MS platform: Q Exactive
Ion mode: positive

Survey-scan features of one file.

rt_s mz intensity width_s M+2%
91 830.568 3.0e6 18 -
91 780.552 2.4e6 24 -
91 770.602 2.2e6 26 -
91 838.628 2.2e6 18 26
91 87.399 2.2e6 8 -
91 772.619 2.1e6 39 -
91 856.582 2.1e6 20 -
91 854.567 2.0e6 18 -
91 744.553 1.9e6 38 -
91 766.536 1.4e6 29 -
91 792.588 1.3e6 26 -
91 87.510 1.1e6 29 -
91 796.583 9.8e5 21 -
91 89.842 8.8e5 23 -
91 820.620 6.8e5 30 -
91 822.635 6.6e5 21 -
91 86.951 6.6e5 17 -
91 700.571 5.7e5 36 -
91 798.597 5.6e5 26 -
92 760.583 5.3e7 33 13
92 732.553 2.9e7 29 16
92 758.567 2.0e7 27 -
92 391.284 5.4e6 23 -
92 706.537 4.3e6 30 11
92 730.537 3.9e6 29 -
92 772.583 2.6e6 29 -
92 744.589 2.5e6 30 -
92 704.522 2.4e6 24 -
92 756.552 2.3e6 24 -
92 716.558 1.3e6 27 -
92 256.850 1.3e6 20 -
92 149.023 1.2e6 24 -
92 84.284 9.9e5 27 -
92 800.614 8.3e5 26 24
92 754.535 7.2e5 27 -
94 746.605 6.3e6 39 15
94 384.772 2.1e6 21 -
94 774.635 1.8e6 50 -
94 774.598 1.8e6 38 -
94 766.572 1.6e6 27 -
94 81.394 1.5e6 29 -
94 84.620 1.2e6 32 -
94 718.537 1.1e6 38 -
94 692.557 9.0e5 32 -
94 87.623 7.4e5 44 -
94 804.552 6.1e5 21 -
94 81.505 6.1e5 17 -
94 380.330 5.3e5 35 -
97 376.259 3.8e6 33 3
97 87.399 1.7e6 27 -
97 184.073 1.5e6 38 -
98 393.285 1.1e7 35 3
98 703.573 9.4e6 44 -
98 243.183 3.1e6 30 -
98 434.312 2.0e6 23 -
98 705.582 1.1e6 41 -
98 352.160 8.3e5 18 -
98 775.602 7.5e5 41 -
100 701.556 1.2e6 33 -
101 862.625 8.2e5 42 -
101 675.542 5.5e5 33 -
103 704.577 4.0e6 42 -
104 243.684 9.0e5 24 -
106 524.371 1.5e6 33 -
106 522.355 6.0e5 36 -
109 496.340 9.0e5 36 -
123 813.681 9.0e5 45 -
127 160.043 1.9e6 38 5
129 335.105 2.7e6 36 4
129 228.196 9.0e5 57 -
129 176.071 9.0e5 33 -
130 226.180 2.0e6 24 -
130 244.190 1.4e6 26 -
138 500.142 5.8e5 26 -
139 157.135 1.1e6 33 -
141 424.125 3.4e6 35 4
141 423.129 9.4e5 23 -
142 440.120 3.5e6 24 -
144 439.124 8.5e5 24 -
144 429.080 7.4e5 36 -
150 195.123 1.7e6 35 -
154 529.095 5.4e5 54 -
157 502.157 3.3e6 44 -
157 452.120 7.2e5 60 -
159 470.131 1.0e7 68 4
159 521.084 5.8e6 29 7
159 519.184 1.2e6 32 6
159 507.113 9.0e5 45 -
159 501.161 7.5e5 42 -
159 468.115 6.8e5 39 -
160 171.076 1.6e6 32 -
163 170.045 3.8e6 30 -
163 469.134 2.4e6 65 -
163 188.055 2.2e6 36 -
163 127.050 8.2e5 26 -
165 151.097 6.0e5 35 -
172 157.061 7.1e5 30 -
172 304.299 6.5e5 45 -
174 442.136 3.7e6 29 5
174 410.109 2.8e6 38 4
174 134.081 1.3e6 26 -
174 441.139 9.8e5 30 -
174 409.113 6.8e5 41 -
174 206.066 6.2e5 33 -
175 123.055 1.1e6 23 -
175 90.055 7.5e5 24 -
177 447.091 6.7e5 29 -
178 192.087 3.8e6 27 -
180 144.982 1.0e7 36 37
181 233.915 5.3e6 21 92
181 237.911 1.1e6 21 -
181 103.955 5.9e5 30 -
181 324.845 5.5e5 18 -
183 234.097 5.8e5 38 -
184 475.086 1.8e6 83 -
186 187.071 8.4e5 36 -
189 430.098 1.5e6 12 -
189 272.060 1.3e6 34 -
189 484.163 8.9e5 9 -
189 429.102 8.6e5 10 -
189 381.131 7.2e5 12 -
189 277.072 5.3e5 16 -
190 326.125 2.8e7 15 2
190 325.128 6.8e6 15 -
190 309.098 3.6e6 13 3
190 367.151 1.0e6 10 -
190 331.080 9.2e5 16 -
190 308.102 8.9e5 13 -
190 601.237 7.9e5 21 -
190 288.119 5.9e5 31 -
190 201.087 5.2e5 42 -
193 289.091 2.1e6 28 67
193 127.039 1.1e6 27 -
196 311.073 5.6e5 27 -
198 354.120 8.2e6 16 2
198 185.092 7.2e6 30 -
198 353.123 2.1e6 19 -
198 398.109 9.7e5 25 -
198 424.125 8.2e5 21 -
198 319.083 8.1e5 18 -
198 359.075 7.3e5 18 -
198 395.146 6.0e5 15 -
199 170.081 3.5e6 22 -
201 113.071 5.0e6 21 -
202 232.154 1.5e6 30 -
205 127.087 2.2e6 27 -
219 335.105 9.6e5 71 -
220 338.125 8.1e5 21 -
229 180.087 7.8e7 43 1
229 162.076 1.0e6 46 -
234 157.097 8.9e6 25 -
235 180.078 5.4e5 39 -
237 136.062 1.1e6 9 50
237 125.071 7.9e5 201 -
241 143.082 9.9e6 24 -
241 488.141 9.0e6 51 -
243 457.118 9.4e5 54 -
243 130.050 7.9e5 27 -
243 387.070 7.7e5 48 -
244 442.136 9.6e5 34 -
244 383.118 8.4e5 46 -
246 438.104 2.1e6 61 -
246 199.071 8.3e5 28 -
246 437.108 6.1e5 61 -
247 456.115 5.6e6 52 -
247 217.082 2.7e6 25 -
247 487.145 2.2e6 48 -
247 455.118 1.4e6 51 -
247 493.097 1.4e6 49 -
249 489.145 1.7e6 49 -
249 381.118 1.5e6 43 -
249 461.070 5.2e5 58 -
252 326.125 5.5e5 15 -
253 382.114 6.3e6 45 -
255 117.085 4.1e6 22 -
255 398.109 2.2e6 36 4
255 426.104 1.9e6 22 -
255 397.113 6.3e5 22 -
256 240.071 1.5e6 36 -
258 289.055 7.9e6 34 2
258 470.095 5.2e6 33 5
258 469.098 1.5e6 28 -
259 220.118 5.2e6 52 -
264 646.220 5.5e5 22 -
266 245.095 6.8e5 47 -
266 121.084 6.7e5 25 -
266 511.121 5.3e5 27 -
268 618.146 8.8e5 21 -
268 628.210 5.3e5 27 -
269 628.173 1.0e6 24 -
269 464.161 9.6e5 28 -
269 454.134 7.8e5 28 -
269 475.050 6.3e5 41 -
271 176.113 3.9e7 24 -
271 166.086 2.8e7 22 -
271 129.105 1.6e7 28 -
271 120.081 8.8e6 27 -
271 175.110 3.8e6 24 -
271 126.101 6.7e5 27 -
271 83.060 5.6e5 115 -
271 221.121 5.3e5 50 -
272 172.106 1.6e6 28 10
274 128.101 1.4e6 27 -
274 521.083 1.2e6 43 7
274 576.173 1.0e6 34 -
277 148.060 2.3e6 24 -
277 201.087 8.2e5 46 -
278 586.200 1.2e6 34 -
278 568.189 5.4e5 31 -
283 410.109 3.0e6 61 -
283 206.066 1.3e6 124 -
283 409.113 7.6e5 65 -
289 428.120 1.0e7 54 -
289 148.060 3.1e6 25 -
289 427.124 2.5e6 49 -
290 120.066 1.2e6 37 -
292 132.102 2.2e6 6 -
295 433.075 2.3e6 63 -
295 139.119 2.3e6 6 -
296 132.102 8.3e6 6 -
296 432.079 5.4e5 61 -
298 92.110 6.4e5 7 -
299 139.119 6.3e6 6 -
301 247.092 1.1e6 31 -
302 173.092 1.1e7 25 -
305 132.102 1.9e7 9 -
305 120.066 8.1e5 6 -
305 129.066 5.8e5 25 -
307 584.199 1.0e6 49 -
308 148.060 2.0e6 10 -
308 524.178 1.5e6 49 -
308 549.206 1.2e6 46 5
308 541.192 8.2e5 45 -
308 111.055 5.4e5 25 -
310 542.189 3.3e6 45 5
310 531.195 5.2e5 51 -
313 139.119 1.2e7 13 -
313 308.097 6.6e5 40 -
314 118.086 1.5e6 6 -
323 148.060 1.7e6 46 -
325 282.118 5.6e5 7 -
326 118.086 1.7e6 25 -
328 204.123 1.9e6 28 -
331 92.110 2.3e6 33 -
332 120.066 1.3e6 25 -
332 420.149 5.6e5 55 -
335 132.102 2.7e7 12 -
335 86.096 6.3e6 36 -
340 92.110 3.1e6 9 -
340 602.210 5.3e5 54 -
341 144.982 2.6e6 27 -
344 120.066 4.0e6 10 -
344 150.058 1.3e6 6 -
344 289.091 5.8e5 36 -
347 102.055 3.8e6 7 -
347 162.076 3.4e6 37 -
347 118.086 1.8e6 10 -
347 304.150 1.6e6 28 -
349 132.102 3.5e7 19 -
349 139.119 2.0e7 45 -
349 86.096 8.8e6 24 -
349 92.110 3.7e6 10 -
349 263.076 1.1e6 34 -
349 138.116 8.9e5 57 -
349 124.087 6.8e5 100 -
350 311.167 6.7e5 27 -
352 173.056 2.2e6 37 -
354 120.066 1.2e7 7 -
354 150.058 9.7e6 9 -
356 102.055 9.4e6 9 -
359 176.113 3.7e6 22 -
359 277.102 9.0e5 21 -
359 199.107 7.4e5 22 -
360 156.072 2.5e7 13 -
360 120.066 1.5e7 9 1
360 150.058 1.4e7 9 6
360 138.049 6.8e6 22 -
360 133.032 6.0e6 24 -
360 205.097 5.3e6 24 -
360 188.071 5.2e6 22 -
360 166.086 2.6e6 46 -
360 138.076 1.3e6 34 -
360 530.152 1.2e6 40 -
360 158.068 1.1e6 27 -
360 109.063 1.1e6 22 -
360 292.113 1.0e6 22 -
360 100.112 9.3e5 133 -
360 104.071 8.1e5 51 -
360 104.053 7.9e5 22 -
360 192.050 6.0e5 27 -
362 216.134 9.0e5 22 -
366 155.069 1.0e6 25 -
368 102.055 1.5e7 12 -
368 203.103 1.1e7 21 -
369 233.077 1.1e6 55 -
371 124.087 6.2e5 15 -
372 222.097 9.3e5 34 -
374 512.141 6.0e5 46 -
377 102.055 1.2e7 15 -
380 159.076 1.0e6 18 -
380 141.066 7.1e5 18 -
380 92.110 6.2e5 35 -
380 104.071 6.0e5 45 -
384 132.102 5.7e6 18 -
384 139.119 3.1e6 14 -
392 102.055 7.5e6 6 -
392 150.058 2.1e6 15 -
393 133.032 8.7e5 14 -
393 83.060 5.3e5 48 -
395 396.094 1.5e6 77 -
395 178.123 6.7e5 24 -
398 139.119 3.0e6 6 -
398 86.096 1.2e6 24 -
399 102.128 7.2e5 26 -
399 401.049 5.6e5 57 -
402 132.102 4.7e6 15 -
402 118.086 2.4e6 52 -
404 158.154 5.3e5 29 -
405 307.113 1.9e6 26 -
413 118.086 6.1e6 27 -
413 124.100 4.0e6 20 -
413 72.081 5.4e5 20 -
416 77.091 9.1e5 21 -
419 122.084 6.6e6 6 -
419 230.186 3.2e6 11 -
422 117.074 3.5e6 6 -
422 88.112 1.5e6 9 -
423 116.076 5.2e5 18 -
425 70.065 2.1e6 9 -
425 165.051 7.3e5 44 17
426 88.112 1.4e6 7 -
426 121.081 6.0e5 22 -
426 508.147 5.3e5 18 -
428 494.131 6.0e5 16 -
428 594.145 6.0e5 15 -
428 116.074 5.8e5 21 -
429 117.074 6.9e6 10 -
429 479.081 1.2e6 25 5
429 132.102 1.0e6 13 -
429 526.158 9.0e5 19 -
429 170.129 8.3e5 10 -
431 116.071 1.2e8 16 -
431 122.084 1.8e7 13 -
431 70.065 2.5e6 15 -
431 554.152 1.8e6 15 4
431 572.162 1.1e6 15 -
431 687.225 1.1e6 12 8
431 75.076 7.9e5 19 -
431 438.104 7.3e5 19 -
431 241.154 6.3e5 18 -
432 456.115 2.5e6 21 5
432 117.068 7.8e5 22 -
432 455.118 6.9e5 21 -
432 461.070 5.5e5 21 -
434 474.126 3.2e6 21 4
434 462.124 1.8e6 18 5
434 473.129 7.3e5 22 -
438 136.076 5.8e5 4 -
440 364.087 1.4e6 16 -
441 120.066 1.5e6 6 -
441 234.097 9.0e5 40 -
441 347.060 8.4e5 16 -
441 144.982 8.1e5 66 -
443 442.099 4.2e6 30 4
443 117.074 2.9e6 6 -
443 247.092 1.6e6 19 -
443 424.089 1.2e6 46 -
444 378.139 3.7e6 24 -
444 120.066 1.7e6 7 -
444 441.103 9.9e5 30 -
446 182.081 1.4e7 15 1
446 188.101 5.3e5 15 -
447 192.108 1.7e7 15 -
447 174.085 3.2e6 15 -
447 165.055 3.1e6 15 -
447 136.076 2.9e6 13 5
447 145.100 2.7e6 15 -
447 191.105 1.2e6 15 -
447 447.055 7.7e5 43 6
447 123.044 5.7e5 15 -
449 454.177 1.6e6 12 3
449 444.149 1.3e6 12 4
449 262.092 1.3e6 18 -
449 130.068 8.7e5 15 -
449 384.153 5.4e5 25 -
450 189.087 1.2e6 15 -
452 263.076 1.2e7 22 2
452 245.065 3.0e6 21 1
452 120.066 1.9e6 6 -
452 217.082 1.0e6 15 -
455 285.058 6.6e5 22 -
456 122.084 4.4e6 12 -
456 70.065 7.5e5 34 -
456 321.129 6.5e5 22 -
458 162.113 7.1e6 13 -
458 120.066 1.9e6 21 -
458 206.102 1.6e6 15 -
461 89.034 4.2e6 15 -
461 117.074 1.4e6 11 -
461 124.100 7.5e5 13 -
